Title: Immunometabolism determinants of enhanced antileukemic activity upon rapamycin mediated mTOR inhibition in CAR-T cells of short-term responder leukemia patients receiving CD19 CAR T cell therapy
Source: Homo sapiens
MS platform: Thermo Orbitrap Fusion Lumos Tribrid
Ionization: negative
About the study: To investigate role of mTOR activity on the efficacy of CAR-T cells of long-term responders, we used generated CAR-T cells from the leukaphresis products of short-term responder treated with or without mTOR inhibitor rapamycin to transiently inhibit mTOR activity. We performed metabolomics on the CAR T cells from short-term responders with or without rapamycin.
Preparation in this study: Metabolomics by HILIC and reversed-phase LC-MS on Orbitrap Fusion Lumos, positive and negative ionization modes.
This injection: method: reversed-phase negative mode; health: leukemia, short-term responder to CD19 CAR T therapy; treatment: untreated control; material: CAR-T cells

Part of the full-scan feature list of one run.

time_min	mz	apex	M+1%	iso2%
13.24	439.039	3.9e5	-	-
13.24	470.989	1.6e5	-	-
13.24	306.982	3.1e5	-	-
13.24	286.976	1.5e5	-	-
13.25	334.977	3.2e5	-	-
13.25	393.036	3.1e5	-	-
13.26	379.020	6.2e5	-	-
13.26	232.984	5.5e5	-	-
13.26	362.989	4.9e5	-	-
13.26	315.254	3.3e5	-	-
13.26	371.032	3.0e5	-	-
13.26	459.047	2.7e5	-	-
13.26	426.984	1.7e5	-	-
13.27	391.020	4.7e5	-	-
13.27	344.979	2.2e5	-	-
13.27	332.980	1.5e5	-	-
13.28	330.982	2.9e5	-	-
13.28	194.924	1.6e5	-	-
13.29	399.026	6.8e5	-	-
13.29	359.014	6.3e5	-	-
13.29	270.981	3.0e5	-	-
13.30	429.037	5.1e5	-	-
13.30	248.996	4.6e5	-	-
13.30	359.033	2.7e5	-	-
13.31	385.030	5.0e5	-	-
13.31	565.032	2.2e5	-	-
13.31	248.979	1.7e5	-	-
13.32	363.027	4.4e5	-	-
13.32	331.021	3.8e5	-	-
13.32	373.030	3.2e5	-	-
13.32	235.170	2.5e5	-	-
13.32	587.036	2.5e5	-	-
13.32	575.016	1.6e5	-	-
13.33	356.979	3.9e5	-	-
13.34	477.037	4.8e5	-	-
13.34	392.980	3.9e5	-	-
13.34	475.197	1.9e5	-	-
13.34	460.987	1.6e5	-	-
13.35	389.023	4.9e5	-	-
13.35	351.026	3.3e5	-	-
13.35	471.046	2.6e5	-	-
13.35	357.036	1.9e5	-	-
13.36	216.989	3.7e5	-	-
13.36	415.058	2.8e5	-	-
13.36	365.041	1.8e5	-	-
13.37	297.153	6.8e5	-	-
13.37	403.039	3.0e5	-	-
13.37	299.150	2.5e5	-	-
13.37	320.979	2.2e5	-	-
13.37	805.579	1.7e5	-	-
13.38	401.042	5.3e5	-	-
13.38	513.056	2.5e5	-	-
13.38	405.036	2.3e5	-	-
13.38	171.066	2.0e5	-	-
13.39	236.996	6.3e5	-	-
13.39	345.017	6.0e5	-	-
13.39	369.016	5.9e5	-	-
13.39	457.030	5.7e5	-	-
13.39	364.985	3.8e5	-	-
13.39	425.042	2.7e5	-	-
13.39	475.059	2.2e5	-	-
13.39	583.022	2.0e5	-	-
13.39	194.924	1.8e5	-	-
13.41	336.973	2.4e5	-	-
13.41	503.053	2.4e5	-	-
13.41	380.979	1.9e5	-	-
13.42	424.987	3.9e5	-	-
13.42	235.170	3.2e5	-	-
13.43	269.002	5.7e5	-	-
13.43	423.027	3.9e5	-	-
13.44	341.233	3.5e5	-	-
13.44	455.052	2.0e5	-	-
13.44	266.151	1.9e5	-	-
13.45	351.218	4.2e5	-	-
13.45	435.045	2.4e5	-	-
13.45	447.046	2.0e5	-	-
13.45	548.999	1.7e5	-	-
13.46	271.191	6.3e5	-	-
13.46	421.029	5.1e5	-	-
13.46	383.032	3.7e5	-	-
13.46	415.039	2.9e5	-	-
13.46	325.202	2.0e5	-	-
13.46	589.012	1.9e5	-	-
13.46	457.049	1.8e5	-	-
13.47	443.053	2.3e5	-	-
13.47	581.006	1.8e5	-	-
13.48	323.150	2.5e5	-	-
13.48	591.048	2.1e5	-	-
13.49	411.027	4.6e5	-	-
13.49	390.984	2.2e5	-	-
13.49	215.092	1.7e5	-	-
13.49	550.995	1.6e5	-	-
13.50	377.023	5.3e5	-	-
13.50	489.037	4.4e5	-	-
13.50	465.037	3.6e5	-	-
13.50	455.034	3.6e5	-	-
13.51	420.992	5.7e5	-	-
13.51	378.983	2.3e5	-	-
13.52	463.039	4.5e5	-	-
13.52	409.030	4.1e5	-	-
13.52	475.039	3.9e5	-	-
13.52	521.043	3.6e5	-	-
13.54	563.053	2.0e5	-	-
13.55	429.017	6.8e5	-	-
13.55	433.030	5.3e5	-	-
13.55	539.034	4.9e5	-	-
13.55	449.043	4.4e5	-	-
13.56	427.021	6.4e5	-	-
13.56	451.021	5.8e5	-	-
13.56	249.150	3.1e5	-	-
13.56	255.197	3.1e5	-	-
13.56	445.049	2.9e5	-	-
13.56	541.050	2.7e5	-	-
13.56	519.047	2.2e5	-	-
13.56	243.160	1.9e5	-	-
13.57	409.011	6.8e5	-	-
13.57	401.023	6.3e5	-	-
13.57	413.024	5.8e5	-	-
13.57	507.027	5.6e5	-	-
13.57	235.134	2.9e5	-	-
13.57	553.050	2.8e5	-	-
13.57	605.026	2.1e5	-	-
13.57	535.059	1.9e5	-	-
13.58	481.049	3.3e5	-	-
13.58	455.052	2.0e5	-	-
13.60	407.014	6.5e5	-	-
13.60	461.024	5.8e5	-	-
13.60	431.033	5.7e5	-	-
13.60	444.993	4.6e5	-	-
13.60	448.986	3.7e5	-	-
13.60	493.049	3.6e5	-	-
13.60	413.042	3.6e5	-	-
13.60	571.040	3.5e5	-	-
13.60	320.979	2.4e5	-	-
13.60	437.043	2.3e5	-	-
13.60	402.984	2.1e5	-	-
13.60	130.993	1.7e5	-	-
13.61	360.992	5.9e5	-	-
13.61	388.986	5.1e5	-	-
13.61	433.048	4.4e5	-	-
13.61	263.165	4.4e5	-	-
13.61	495.046	3.4e5	-	-
13.61	263.129	3.3e5	-	-
13.61	423.045	2.1e5	-	-
13.62	340.985	5.6e5	-	-
13.63	371.066	4.9e5	-	-
13.63	473.043	3.2e5	-	-
13.63	368.979	3.1e5	-	-
13.63	315.254	2.7e5	-	-
13.63	591.048	2.5e5	-	-
13.63	603.008	2.2e5	-	-
13.63	573.057	1.7e5	-	-
13.64	488.999	6.3e5	-	-
13.64	491.033	5.0e5	-	-
13.64	329.234	2.7e5	-	-
13.64	332.979	2.1e5	-	-
13.65	499.020	6.8e5	-	-
13.65	427.002	6.6e5	-	-
13.65	459.027	5.4e5	-	-
13.65	727.078	4.5e5	-	-
13.65	352.986	4.4e5	-	-
13.65	425.042	1.9e5	-	-
13.65	283.018	1.6e5	-	-
13.66	412.986	3.9e5	-	-
13.66	627.028	2.5e5	-	-
13.66	547.040	2.5e5	-	-
13.66	645.120	2.3e5	-	-
13.66	443.052	2.1e5	-	-
13.66	463.059	2.0e5	-	-
13.66	306.982	1.7e5	-	-
13.67	481.030	5.6e5	-	-
13.67	549.037	4.3e5	-	-
13.67	400.986	3.7e5	-	-
13.67	603.047	2.4e5	-	-
13.67	414.983	2.3e5	-	-
13.67	484.986	2.1e5	-	-
13.68	489.017	6.6e5	-	-
13.68	473.024	5.8e5	-	-
13.68	441.018	5.8e5	-	-
13.68	493.030	5.4e5	-	-
13.68	483.027	5.1e5	-	-
13.68	461.043	4.2e5	-	-
13.68	453.036	4.0e5	-	-
13.68	515.051	3.9e5	-	-
13.68	443.033	3.5e5	-	-
13.68	395.033	3.5e5	-	-
13.68	497.042	3.5e5	-	-
13.68	487.040	2.9e5	-	-
13.68	609.038	2.4e5	-	-
13.68	218.988	2.3e5	-	-
13.68	613.051	2.2e5	-	-
13.68	243.160	2.1e5	-	-
13.69	585.018	4.5e5	-	-
13.69	410.990	3.9e5	-	-
13.69	441.036	3.8e5	-	-
13.69	599.034	3.5e5	-	-
13.69	492.992	3.3e5	-	-
13.69	428.980	2.3e5	-	-
13.70	511.020	6.3e5	-	-
13.70	503.033	4.2e5	-	-
13.70	525.055	3.0e5	-	-
13.70	497.061	2.9e5	-	-
13.70	460.986	2.6e5	-	-
13.70	621.037	2.5e5	-	-
13.70	474.983	2.4e5	-	-
13.70	625.050	2.1e5	-	-
13.71	497.005	6.0e5	-	-
13.71	311.223	5.7e5	-	-
13.71	499.040	4.7e5	-	-
13.71	557.062	2.2e5	-	-
13.71	447.064	2.1e5	-	-
13.71	266.987	2.1e5	-	-
13.71	329.023	1.9e5	-	-
13.72	491.014	6.3e5	-	-
13.72	404.999	6.0e5	-	-
13.72	513.036	5.2e5	-	-
13.72	507.046	2.4e5	-	-
13.72	477.055	2.4e5	-	-
13.72	474.286	2.1e5	-	-
13.72	190.993	2.0e5	-	-
13.73	299.223	4.4e5	-	-
13.73	525.036	3.9e5	-	-
13.73	485.043	3.0e5	-	-
13.73	431.052	1.8e5	-	-
13.73	130.993	1.7e5	-	-
13.74	459.008	6.0e5	-	-
13.74	585.038	1.9e5	-	-
13.75	457.011	6.7e5	-	-
13.75	469.011	6.4e5	-	-
13.75	509.024	6.1e5	-	-
13.75	538.995	3.1e5	-	-
13.75	504.992	2.8e5	-	-
13.75	438.983	2.7e5	-	-
13.75	540.992	2.3e5	-	-
13.75	206.988	2.1e5	-	-
13.76	471.027	5.3e5	-	-
13.76	277.144	3.6e5	-	-
13.76	529.049	1.7e5	-	-
13.76	464.998	6.5e5	-	-
13.77	145.051	2.4e5	-	-
13.78	523.021	4.8e5	-	-
13.78	376.985	4.7e5	-	-
13.78	315.254	3.7e5	-	-
13.78	465.055	3.4e5	-	-
13.78	513.055	2.5e5	-	-
13.78	597.056	2.1e5	-	-
13.78	393.035	2.1e5	-	-
13.78	188.998	1.9e5	-	-
13.79	517.011	5.5e5	-	-
13.79	450.983	2.9e5	-	-
13.80	283.191	4.2e5	-	-
13.80	545.043	3.7e5	-	-
13.80	265.010	1.9e5	-	-
13.82	473.282	5.3e5	-	-
13.82	505.031	4.4e5	-	-
13.82	555.028	3.9e5	-	-
13.82	531.046	3.7e5	-	-
13.82	560.998	2.5e5	-	-
13.82	641.023	2.4e5	-	-
13.82	557.043	2.4e5	-	-
13.82	613.012	1.9e5	-	-
13.82	569.043	1.9e5	-	-
13.82	251.011	1.9e5	-	-
13.82	542.989	1.7e5	-	-
13.83	686.331	2.7e5	-	-
13.83	287.223	2.1e5	-	-
13.84	501.018	5.8e5	-	-
13.84	275.165	4.5e5	-	-
13.84	515.033	4.2e5	-	-
13.84	617.025	3.3e5	-	-
13.84	559.001	2.9e5	-	-
13.84	528.992	2.4e5	-	-
13.84	273.134	2.1e5	-	-
13.84	503.052	1.9e5	-	-
13.85	531.027	6.4e5	-	-
13.85	605.024	3.1e5	-	-
13.85	390.982	2.5e5	-	-
13.85	536.998	2.5e5	-	-
13.85	625.050	2.4e5	-	-
13.85	581.005	2.4e5	-	-
13.85	545.062	2.2e5	-	-
13.86	541.030	4.7e5	-	-
13.87	507.008	5.8e5	-	-
13.87	543.046	4.2e5	-	-
13.87	519.046	2.6e5	-	-
13.87	597.056	2.5e5	-	-
13.87	639.028	2.5e5	-	-
13.88	549.017	5.8e5	-	-
13.88	487.002	5.1e5	-	-
13.88	553.030	4.1e5	-	-
13.88	523.040	3.6e5	-	-
13.88	573.037	3.3e5	-	-
13.88	527.052	2.8e5	-	-
13.88	494.989	2.7e5	-	-
13.88	462.983	2.2e5	-	-
13.88	259.119	1.9e5	-	-
13.89	521.024	4.5e5	-	-
13.89	543.027	4.2e5	-	-
13.89	482.989	3.6e5	-	-
13.89	535.040	3.0e5	-	-
13.89	567.046	2.1e5	-	-
13.90	643.040	3.2e5	-	-
13.90	547.058	3.0e5	-	-
13.90	313.079	2.2e5	-	-
13.91	561.017	4.5e5	-	-
13.91	291.160	3.9e5	-	-
13.91	595.040	2.7e5	-	-
13.91	529.067	2.5e5	-	-
13.91	776.546	1.8e5	-	-
13.91	454.995	4.6e5	-	-
13.91	581.023	3.9e5	-	-
13.91	470.989	3.9e5	-	-
13.91	458.989	3.4e5	-	-
13.91	506.989	3.2e5	-	-
13.91	571.001	3.1e5	-	-
13.91	537.037	2.9e5	-	-
13.91	563.053	2.8e5	-	-
13.91	577.049	2.5e5	-	-
13.91	591.008	2.4e5	-	-
13.92	315.254	3.0e5	-	-
13.92	675.046	2.4e5	-	-
13.92	609.037	2.3e5	-	-
13.92	750.542	2.0e5	-	-
13.93	555.046	2.5e5	-	-
13.93	340.985	1.8e5	-	-
13.94	529.011	5.7e5	-	-
13.94	502.995	4.9e5	-	-
13.94	539.014	4.2e5	-	-
13.94	581.044	3.5e5	-	-
13.94	575.034	3.1e5	-	-
13.94	562.995	3.0e5	-	-
13.94	639.028	2.9e5	-	-
13.94	505.049	2.8e5	-	-
13.94	550.995	2.8e5	-	-
13.94	581.005	2.3e5	-	-
13.94	607.040	2.1e5	-	-
13.94	171.066	2.0e5	-	-
13.94	491.052	2.0e5	-	-
13.94	748.569	1.9e5	-	-
13.94	445.048	1.9e5	-	-
13.95	559.020	4.4e5	-	-
13.95	603.027	2.7e5	-	-
13.95	587.034	2.6e5	-	-
13.95	681.037	2.4e5	-	-
13.95	530.989	2.2e5	-	-
13.95	157.051	1.9e5	-	-
13.96	378.982	2.0e5	-	-
13.97	585.037	2.4e5	-	-
13.97	292.986	2.2e5	-	-
13.97	484.986	2.1e5	-	-
13.98	325.239	4.1e5	-	-
13.98	573.018	3.4e5	-	-
13.98	331.929	3.0e5	-	-
13.98	333.926	2.8e5	-	-
13.98	569.043	2.0e5	-	-
13.99	571.021	3.4e5	-	-
13.99	647.015	3.1e5	-	-
13.99	593.024	3.0e5	-	-
13.99	621.017	2.1e5	-	-
13.99	205.009	2.0e5	-	-
13.99	194.988	1.8e5	-	-
14.00	535.001	4.4e5	-	-
14.00	547.001	3.9e5	-	-
14.00	607.021	3.6e5	-	-
14.00	426.983	2.4e5	-	-
14.00	688.347	2.3e5	-	-
14.00	595.001	2.2e5	-	-
14.00	631.041	1.9e5	-	-
14.00	243.160	1.8e5	-	-
14.00	145.051	1.8e5	-	-
14.01	526.995	3.2e5	-	-
14.01	697.047	1.8e5	-	-
14.02	277.144	3.3e5	-	-
14.02	462.983	1.7e5	-	-
14.03	605.043	2.6e5	-	-
14.04	533.024	4.3e5	-	-
14.04	540.992	2.6e5	-	-
14.04	577.049	2.1e5	-	-
14.05	271.228	4.8e5	-	-
14.05	647.051	2.9e5	-	-
14.05	625.050	2.5e5	-	-
14.05	579.064	2.2e5	-	-
14.05	591.047	1.8e5	-	-
14.05	229.181	1.8e5	-	-
14.06	283.191	3.4e5	-	-
14.06	603.008	2.7e5	-	-
14.06	611.013	2.7e5	-	-
14.06	623.034	2.5e5	-	-
14.06	265.010	1.9e5	-	-
14.06	567.007	4.5e5	-	-
14.06	639.028	2.4e5	-	-
14.06	486.982	2.0e5	-	-
14.06	206.988	1.9e5	-	-
14.07	568.265	4.4e5	-	-
14.07	591.027	3.5e5	-	-
14.07	600.204	2.5e5	-	-
14.07	306.982	2.2e5	-	-
14.08	299.223	2.7e5	-	-
14.08	229.009	2.1e5	-	-
14.08	653.044	1.8e5	-	-
